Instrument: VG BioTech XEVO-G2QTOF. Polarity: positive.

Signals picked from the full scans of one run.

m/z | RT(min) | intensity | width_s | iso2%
367.187 | 11.82 | 4.7e2 | 1 | -
788.429 | 11.82 | 3.7e2 | 1 | -
793.556 | 11.83 | 6.7e2 | 1 | -
130.159 | 11.83 | 5.9e2 | 3 | -
707.374 | 11.83 | 7.9e2 | 1 | -
637.405 | 11.83 | 5.9e2 | 3 | -
820.586 | 11.83 | 5.0e2 | 1 | -
789.486 | 11.83 | 4.6e2 | 1 | -
677.463 | 11.83 | 4.2e2 | 1 | -
769.377 | 11.83 | 5.9e2 | 1 | -
525.238 | 11.83 | 3.5e2 | 2 | -
766.526 | 11.84 | 6.7e2 | 1 | -
897.437 | 11.84 | 3.4e2 | 1 | -
789.459 | 11.84 | 7.4e2 | 1 | -
897.455 | 11.84 | 5.4e2 | 1 | -
607.290 | 11.84 | 4.3e2 | 6 | -
142.120 | 11.84 | 4.1e2 | 1 | -
146.980 | 11.84 | 8.3e2 | 6 | -
254.152 | 11.84 | 4.9e2 | 2 | -
207.159 | 11.84 | 3.9e2 | 4 | -
182.189 | 11.84 | 3.8e2 | 1 | -
883.426 | 11.85 | 3.5e2 | 2 | -
587.461 | 11.85 | 4.0e2 | 2 | -
708.385 | 11.85 | 6.3e2 | 1 | -
335.257 | 11.85 | 4.7e2 | 3 | -
289.135 | 11.85 | 3.8e2 | 1 | -
769.378 | 11.86 | 9.7e2 | 2 | 23
816.518 | 11.86 | 6.7e2 | 1 | -
817.503 | 11.86 | 3.6e2 | 3 | -
794.563 | 11.86 | 6.3e2 | 2 | -
849.446 | 11.86 | 5.7e2 | 2 | -
748.451 | 11.86 | 3.4e2 | 1 | -
821.613 | 11.86 | 3.9e2 | 1 | -
130.156 | 11.86 | 6.1e2 | 1 | -
766.554 | 11.87 | 3.8e2 | 1 | -
809.407 | 11.87 | 7.1e2 | 1 | -
897.459 | 11.87 | 4.7e2 | 1 | -
569.421 | 11.87 | 3.4e2 | 1 | -
289.142 | 11.88 | 7.0e2 | 4 | -
766.514 | 11.88 | 6.2e2 | 2 | -
859.605 | 11.88 | 3.5e2 | 2 | -
615.491 | 11.88 | 3.7e2 | 3 | -
748.443 | 11.88 | 3.5e2 | 1 | -
708.374 | 11.88 | 8.0e2 | 3 | 27
681.332 | 11.88 | 3.9e2 | 2 | -
849.438 | 11.89 | 5.9e2 | 1 | -
236.144 | 11.89 | 4.4e2 | 2 | -
820.613 | 11.89 | 6.4e2 | 1 | -
794.559 | 11.89 | 4.9e2 | 2 | -
349.177 | 11.89 | 4.8e2 | 3 | -
897.474 | 11.89 | 3.6e2 | 1 | -
367.182 | 11.89 | 3.8e2 | 2 | -
112.089 | 11.89 | 4.1e2 | 1 | -
770.365 | 11.89 | 3.7e2 | 1 | -
809.418 | 11.89 | 6.0e2 | 1 | -
607.300 | 11.90 | 3.8e2 | 2 | -
171.149 | 11.90 | 6.2e2 | 3 | -
335.198 | 11.90 | 3.9e2 | 1 | -
897.439 | 11.90 | 3.4e2 | 1 | -
769.395 | 11.90 | 7.8e2 | 1 | -
849.453 | 11.90 | 4.1e2 | 2 | -
769.369 | 11.90 | 6.7e2 | 1 | -
849.428 | 11.90 | 4.4e2 | 1 | -
820.603 | 11.90 | 7.2e2 | 1 | -
787.485 | 11.91 | 9.0e2 | 2 | -
321.317 | 11.91 | 7.5e2 | 3 | -
228.197 | 11.91 | 6.4e2 | 3 | -
766.531 | 11.91 | 4.5e2 | 2 | -
789.430 | 11.91 | 4.8e2 | 1 | -
769.380 | 11.91 | 9.0e2 | 1 | -
749.410 | 11.91 | 4.8e2 | 2 | -
820.578 | 11.92 | 3.5e2 | 1 | -
789.446 | 11.92 | 4.4e2 | 1 | -
340.348 | 11.92 | 5.1e2 | 1 | -
365.169 | 11.92 | 4.4e2 | 2 | -
335.194 | 11.92 | 4.0e2 | 1 | -
354.407 | 11.93 | 6.4e2 | 3 | -
749.427 | 11.93 | 4.3e2 | 2 | -
769.372 | 11.93 | 7.3e2 | 1 | -
321.321 | 11.93 | 5.9e2 | 1 | -
104.109 | 11.93 | 4.6e2 | 3 | -
153.137 | 11.93 | 4.9e2 | 1 | -
820.604 | 11.93 | 4.2e2 | 1 | -
809.404 | 11.93 | 3.8e2 | 1 | -
926.635 | 11.94 | 6.5e2 | 2 | -
525.226 | 11.94 | 3.9e2 | 4 | -
793.550 | 11.94 | 8.6e2 | 1 | -
146.981 | 11.94 | 8.2e2 | 4 | -
354.413 | 11.94 | 3.9e2 | 2 | -
970.654 | 11.94 | 3.9e2 | 1 | -
769.381 | 11.94 | 5.7e2 | 2 | -
504.312 | 11.94 | 4.7e2 | 2 | -
748.423 | 11.94 | 5.5e2 | 2 | -
351.194 | 11.94 | 5.3e2 | 1 | -
284.333 | 11.94 | 3.8e2 | 3 | -
367.195 | 11.96 | 3.7e2 | 2 | -
927.634 | 11.97 | 4.4e2 | 2 | -
365.169 | 11.97 | 4.2e2 | 3 | -
969.645 | 11.97 | 6.8e2 | 3 | 22
526.326 | 11.97 | 5.2e2 | 2 | -
354.402 | 11.97 | 3.7e2 | 2 | -
927.620 | 11.97 | 3.4e2 | 3 | -
130.157 | 11.97 | 6.5e2 | 0 | -
349.181 | 11.97 | 4.2e2 | 3 | -
883.601 | 11.97 | 4.1e2 | 4 | -
254.154 | 11.98 | 4.0e2 | 5 | -
839.573 | 11.98 | 4.0e2 | 1 | -
289.142 | 11.98 | 8.1e2 | 4 | -
793.525 | 11.98 | 7.2e2 | 1 | -
816.639 | 11.98 | 4.3e2 | 1 | -
526.316 | 11.98 | 3.9e2 | 4 | -
236.966 | 11.98 | 3.5e2 | 3 | -
969.628 | 11.98 | 3.9e2 | 3 | -
925.598 | 11.98 | 6.1e2 | 1 | -
335.197 | 11.99 | 5.0e2 | 1 | -
772.608 | 11.99 | 4.3e2 | 1 | -
207.160 | 11.99 | 3.7e2 | 2 | -
339.348 | 11.99 | 3.9e2 | 2 | -
482.291 | 11.99 | 3.4e2 | 1 | -
969.655 | 11.99 | 6.3e2 | 8 | -
504.304 | 11.99 | 5.2e2 | 4 | -
224.164 | 11.99 | 3.8e2 | 2 | -
838.567 | 12.00 | 7.6e2 | 2 | -
171.149 | 12.00 | 6.2e2 | 4 | -
171.151 | 12.00 | 5.3e2 | 1 | -
838.584 | 12.00 | 6.3e2 | 1 | -
728.583 | 12.00 | 4.2e2 | 1 | -
146.980 | 12.00 | 7.4e2 | 2 | -
338.345 | 12.00 | 7.9e2 | 1 | -
289.145 | 12.00 | 6.7e2 | 2 | -
335.201 | 12.00 | 6.6e2 | 3 | -
289.136 | 12.00 | 4.9e2 | 1 | -
795.546 | 12.00 | 3.5e2 | 1 | -
640.541 | 12.01 | 3.5e2 | 1 | -
351.196 | 12.01 | 4.7e2 | 1 | -
816.641 | 12.01 | 3.4e2 | 1 | -
617.443 | 12.01 | 7.1e2 | 1 | -
234.964 | 12.01 | 4.4e2 | 2 | -
926.645 | 12.01 | 3.7e2 | 1 | -
365.172 | 12.01 | 5.5e2 | 2 | -
367.188 | 12.01 | 5.4e2 | 2 | -
482.296 | 12.01 | 3.5e2 | 1 | -
750.524 | 12.02 | 7.7e2 | 2 | -
814.493 | 12.02 | 5.8e2 | 1 | -
596.516 | 12.02 | 4.1e2 | 1 | -
838.587 | 12.02 | 5.0e2 | 1 | -
926.621 | 12.02 | 7.8e2 | 5 | -
838.559 | 12.02 | 6.0e2 | 1 | -
662.471 | 12.02 | 4.7e2 | 5 | -
794.549 | 12.02 | 6.7e2 | 6 | -
573.421 | 12.03 | 5.1e2 | 1 | -
706.496 | 12.03 | 5.2e2 | 5 | -
684.568 | 12.03 | 5.0e2 | 3 | -
349.183 | 12.03 | 4.2e2 | 1 | -
927.630 | 12.03 | 3.5e2 | 1 | -
663.461 | 12.03 | 3.9e2 | 1 | -
640.545 | 12.04 | 3.7e2 | 1 | -
367.194 | 12.04 | 3.6e2 | 1 | -
353.209 | 12.04 | 3.6e2 | 2 | -
617.457 | 12.04 | 5.1e2 | 1 | -
231.098 | 12.04 | 3.7e2 | 1 | -
130.159 | 12.04 | 6.2e2 | 4 | -
251.186 | 12.04 | 4.5e2 | 1 | -
335.197 | 12.05 | 5.3e2 | 2 | -
640.532 | 12.05 | 4.7e2 | 2 | -
354.409 | 12.05 | 5.7e2 | 3 | -
705.506 | 12.06 | 7.2e2 | 2 | -
617.426 | 12.06 | 7.1e2 | 1 | -
882.587 | 12.06 | 6.1e2 | 1 | -
969.642 | 12.06 | 5.0e2 | 3 | -
573.413 | 12.06 | 6.2e2 | 3 | -
234.964 | 12.06 | 3.7e2 | 1 | -
838.563 | 12.06 | 4.5e2 | 2 | -
684.564 | 12.06 | 4.4e2 | 1 | -
529.383 | 12.07 | 5.3e2 | 2 | -
596.514 | 12.07 | 4.3e2 | 2 | -
365.170 | 12.07 | 3.6e2 | 1 | -
485.360 | 12.07 | 5.9e2 | 2 | -
525.228 | 12.07 | 5.2e2 | 1 | -
441.338 | 12.07 | 3.8e2 | 0 | -
882.613 | 12.08 | 4.9e2 | 1 | -
104.109 | 12.08 | 4.3e2 | 1 | -
925.614 | 12.08 | 7.5e2 | 1 | -
349.172 | 12.08 | 5.4e2 | 1 | -
705.486 | 12.08 | 7.9e2 | 1 | -
236.143 | 12.08 | 3.5e2 | 1 | -
749.507 | 12.09 | 5.0e2 | 1 | -
124.087 | 12.09 | 6.0e2 | 6 | -
365.177 | 12.09 | 4.0e2 | 1 | -
234.960 | 12.09 | 3.7e2 | 0 | -
529.372 | 12.09 | 3.4e2 | 1 | -
353.205 | 12.09 | 3.5e2 | 1 | -
529.389 | 12.10 | 5.2e2 | 3 | -
882.599 | 12.10 | 3.5e2 | 1 | -
224.165 | 12.10 | 3.4e2 | 2 | -
367.187 | 12.10 | 4.4e2 | 2 | -
338.344 | 12.10 | 4.1e2 | 1 | -
705.507 | 12.10 | 4.1e2 | 1 | -
236.140 | 12.10 | 4.0e2 | 1 | -
142.127 | 12.10 | 3.4e2 | 1 | -
367.183 | 12.10 | 4.5e2 | 1 | -
837.557 | 12.11 | 5.6e2 | 2 | -
617.434 | 12.11 | 5.2e2 | 3 | -
573.416 | 12.11 | 5.0e2 | 1 | -
661.479 | 12.11 | 3.6e2 | 1 | -
529.380 | 12.11 | 4.7e2 | 1 | -
146.981 | 12.11 | 7.2e2 | 4 | -
335.197 | 12.11 | 5.1e2 | 2 | -
466.331 | 12.11 | 4.5e2 | 1 | -
881.604 | 12.12 | 4.9e2 | 1 | -
925.635 | 12.12 | 4.8e2 | 1 | -
573.426 | 12.12 | 4.6e2 | 1 | -
837.571 | 12.12 | 4.5e2 | 2 | -
351.189 | 12.12 | 4.4e2 | 3 | -
365.170 | 12.12 | 4.0e2 | 1 | -
881.575 | 12.12 | 3.8e2 | 1 | -
381.171 | 12.12 | 3.4e2 | 1 | -
354.411 | 12.12 | 5.7e2 | 2 | -
617.433 | 12.12 | 4.0e2 | 1 | -
573.406 | 12.13 | 3.5e2 | 1 | -
349.180 | 12.13 | 6.6e2 | 2 | -
365.166 | 12.13 | 4.5e2 | 1 | -
289.139 | 12.13 | 7.9e2 | 3 | -
289.143 | 12.14 | 8.4e2 | 9 | -
353.205 | 12.14 | 3.8e2 | 1 | -
354.405 | 12.14 | 5.8e2 | 1 | -
793.536 | 12.14 | 4.5e2 | 1 | -
441.337 | 12.14 | 3.4e2 | 3 | -
335.201 | 12.15 | 5.8e2 | 1 | -
142.127 | 12.15 | 3.9e2 | 1 | -
242.284 | 12.15 | 3.6e2 | 1 | -
124.088 | 12.15 | 4.0e2 | 1 | -
236.964 | 12.15 | 5.0e2 | 9 | -
182.190 | 12.15 | 3.6e2 | 1 | -
124.085 | 12.16 | 5.8e2 | 0 | -
367.183 | 12.16 | 5.0e2 | 1 | -
365.167 | 12.16 | 4.8e2 | 0 | -
789.504 | 12.16 | 4.0e2 | 1 | -
234.962 | 12.17 | 4.3e2 | 2 | -
466.331 | 12.17 | 3.8e2 | 1 | -
254.152 | 12.17 | 3.5e2 | 1 | -
427.371 | 12.17 | 4.9e2 | 2 | -
354.407 | 12.18 | 6.0e2 | 4 | -
466.346 | 12.18 | 5.1e2 | 1 | -
365.172 | 12.18 | 6.0e2 | 2 | -
789.487 | 12.18 | 8.0e2 | 1 | -
351.198 | 12.18 | 4.8e2 | 1 | -
236.144 | 12.18 | 4.7e2 | 3 | -
525.225 | 12.19 | 3.8e2 | 1 | -
124.090 | 12.19 | 4.5e2 | 1 | -
224.165 | 12.19 | 4.2e2 | 5 | -
367.188 | 12.19 | 6.1e2 | 1 | -
466.337 | 12.19 | 4.3e2 | 1 | -
816.512 | 12.19 | 6.0e2 | 2 | -
353.210 | 12.19 | 3.9e2 | 1 | -
790.504 | 12.20 | 4.0e2 | 2 | -
182.190 | 12.20 | 3.8e2 | 2 | -
142.126 | 12.20 | 6.0e2 | 1 | -
816.504 | 12.21 | 7.6e2 | 1 | -
130.159 | 12.22 | 7.2e2 | 13 | -
789.503 | 12.22 | 5.5e2 | 1 | -
224.162 | 12.22 | 3.8e2 | 1 | -
354.417 | 12.22 | 4.2e2 | 1 | -
381.170 | 12.22 | 3.5e2 | 1 | -
130.162 | 12.23 | 6.0e2 | 1 | -
525.226 | 12.23 | 3.7e2 | 1 | -
427.382 | 12.23 | 3.5e2 | 1 | -
289.138 | 12.23 | 6.4e2 | 2 | -
338.342 | 12.23 | 4.0e2 | 4 | -
104.107 | 12.24 | 6.1e2 | 5 | -
790.492 | 12.24 | 3.8e2 | 5 | -
171.150 | 12.24 | 6.3e2 | 7 | -
236.966 | 12.24 | 5.8e2 | 2 | -
234.968 | 12.24 | 4.0e2 | 1 | -
335.203 | 12.24 | 5.3e2 | 1 | -
816.511 | 12.25 | 7.2e2 | 3 | -
349.177 | 12.25 | 5.9e2 | 6 | -
153.139 | 12.25 | 7.3e2 | 4 | -
525.224 | 12.25 | 4.7e2 | 1 | -
224.164 | 12.26 | 4.2e2 | 1 | -
254.155 | 12.27 | 4.0e2 | 4 | -
349.180 | 12.27 | 6.7e2 | 2 | -
789.491 | 12.27 | 6.8e2 | 2 | -
365.165 | 12.27 | 4.4e2 | 2 | -
525.230 | 12.27 | 3.7e2 | 1 | -
335.199 | 12.28 | 5.0e2 | 1 | -
236.142 | 12.28 | 4.4e2 | 2 | -
142.124 | 12.29 | 4.0e2 | 2 | -
254.151 | 12.29 | 3.7e2 | 1 | -
351.190 | 12.29 | 3.6e2 | 1 | -
234.964 | 12.29 | 5.9e2 | 1 | -
815.505 | 12.30 | 9.0e2 | 1 | -
351.193 | 12.30 | 5.3e2 | 2 | -
789.480 | 12.30 | 4.1e2 | 1 | -
146.985 | 12.30 | 5.6e2 | 2 | -
525.222 | 12.31 | 3.9e2 | 1 | -
815.491 | 12.31 | 4.2e2 | 1 | -
275.131 | 12.31 | 3.7e2 | 0 | -
354.410 | 12.31 | 6.9e2 | 8 | -
236.966 | 12.31 | 5.8e2 | 2 | -
815.507 | 12.32 | 7.2e2 | 1 | -
335.202 | 12.32 | 6.1e2 | 1 | -
124.088 | 12.32 | 5.6e2 | 4 | -
236.143 | 12.32 | 3.9e2 | 2 | -
234.964 | 12.33 | 7.1e2 | 1 | -
142.122 | 12.33 | 4.7e2 | 3 | -
254.150 | 12.33 | 3.9e2 | 2 | -
335.198 | 12.33 | 6.3e2 | 2 | -
381.168 | 12.33 | 3.8e2 | 1 | -
284.332 | 12.34 | 3.7e2 | 3 | -
789.488 | 12.35 | 3.4e2 | 1 | -
231.101 | 12.35 | 4.7e2 | 1 | -
367.181 | 12.35 | 4.2e2 | 1 | -
146.982 | 12.35 | 7.4e2 | 1 | -
234.962 | 12.35 | 4.5e2 | 2 | -
130.156 | 12.36 | 3.5e2 | 1 | -
353.211 | 12.36 | 4.5e2 | 1 | -
351.196 | 12.36 | 4.3e2 | 3 | -
367.196 | 12.36 | 4.0e2 | 1 | -
815.509 | 12.36 | 3.5e2 | 0 | -
153.136 | 12.36 | 4.5e2 | 2 | -
236.964 | 12.36 | 5.8e2 | 2 | -
142.124 | 12.36 | 5.3e2 | 3 | -
254.156 | 12.36 | 4.6e2 | 2 | -
124.086 | 12.37 | 4.5e2 | 1 | -
349.179 | 12.37 | 6.7e2 | 3 | -
525.231 | 12.37 | 3.4e2 | 3 | -
351.191 | 12.37 | 4.3e2 | 1 | -
236.960 | 12.39 | 3.6e2 | 1 | -
335.200 | 12.39 | 5.9e2 | 2 | -
130.157 | 12.39 | 4.6e2 | 1 | -
207.162 | 12.39 | 4.6e2 | 0 | -
251.188 | 12.39 | 3.7e2 | 2 | -
354.411 | 12.40 | 6.0e2 | 3 | -
104.107 | 12.41 | 5.8e2 | 2 | -
234.960 | 12.41 | 4.6e2 | 1 | -
236.140 | 12.41 | 3.5e2 | 1 | -
289.144 | 12.41 | 5.9e2 | 1 | -
236.146 | 12.42 | 3.8e2 | 1 | -
367.186 | 12.42 | 4.7e2 | 1 | -
254.152 | 12.42 | 4.4e2 | 1 | -
335.198 | 12.43 | 4.6e2 | 1 | -
366.369 | 12.43 | 3.9e2 | 1 | -
349.178 | 12.43 | 6.4e2 | 10 | -
234.968 | 12.43 | 3.9e2 | 1 | -
124.087 | 12.44 | 5.8e2 | 3 | -
335.193 | 12.44 | 3.7e2 | 3 | -
130.160 | 12.44 | 7.1e2 | 1 | -
335.203 | 12.44 | 6.9e2 | 1 | -
367.185 | 12.44 | 4.2e2 | 1 | -
365.164 | 12.45 | 3.9e2 | 1 | -
366.369 | 12.45 | 4.4e2 | 2 | -
182.191 | 12.45 | 3.6e2 | 4 | -
130.158 | 12.46 | 5.4e2 | 2 | -
536.178 | 12.46 | 3.6e2 | 1 | -
349.169 | 12.46 | 3.4e2 | 2 | -
558.094 | 12.48 | 7.7e2 | 2 | -
351.192 | 12.49 | 4.1e2 | 3 | -
335.199 | 12.49 | 5.3e2 | 3 | -
537.167 | 12.49 | 4.2e2 | 3 | -
559.096 | 12.49 | 8.5e2 | 3 | -
536.165 | 12.50 | 9.7e2 | 4 | -
124.088 | 12.50 | 6.8e2 | 4 | -
104.111 | 12.50 | 4.1e2 | 1 | -
153.141 | 12.50 | 5.2e2 | 2 | -
557.071 | 12.51 | 4.0e2 | 1 | -
354.410 | 12.51 | 6.3e2 | 4 | -
559.091 | 12.51 | 6.6e2 | 1 | -
234.964 | 12.51 | 6.6e2 | 7 | -
537.172 | 12.52 | 3.4e2 | 1 | -
365.161 | 12.52 | 3.6e2 | 1 | -
236.964 | 12.52 | 5.4e2 | 6 | -
289.143 | 12.52 | 7.7e2 | 2 | -
236.145 | 12.52 | 3.7e2 | 1 | -
525.233 | 12.53 | 4.2e2 | 3 | -
569.363 | 12.53 | 3.8e2 | 2 | -
365.176 | 12.53 | 5.2e2 | 1 | -
207.159 | 12.54 | 3.9e2 | 6 | -
536.172 | 12.54 | 4.8e2 | 1 | -
365.171 | 12.54 | 3.9e2 | 1 | -
254.154 | 12.54 | 4.2e2 | 3 | -
559.087 | 12.55 | 5.5e2 | 1 | -
236.962 | 12.55 | 4.5e2 | 1 | -
367.188 | 12.55 | 5.0e2 | 2 | -
236.143 | 12.55 | 4.0e2 | 2 | -
235.184 | 12.55 | 3.4e2 | 1 | -
231.101 | 12.56 | 4.0e2 | 3 | -
289.139 | 12.56 | 5.6e2 | 1 | -
104.105 | 12.56 | 3.7e2 | 1 | -
335.200 | 12.56 | 6.2e2 | 3 | -
557.104 | 12.56 | 7.4e2 | 1 | -
525.238 | 12.57 | 4.4e2 | 1 | -
559.086 | 12.57 | 3.8e2 | 1 | -
103.957 | 12.57 | 4.2e2 | 1 | -
367.182 | 12.57 | 4.1e2 | 1 | -
558.084 | 12.57 | 3.9e2 | 1 | -
231.101 | 12.57 | 3.5e2 | 1 | -
351.198 | 12.58 | 4.8e2 | 2 | -
557.092 | 12.58 | 8.7e2 | 2 | -
236.966 | 12.58 | 4.4e2 | 1 | -
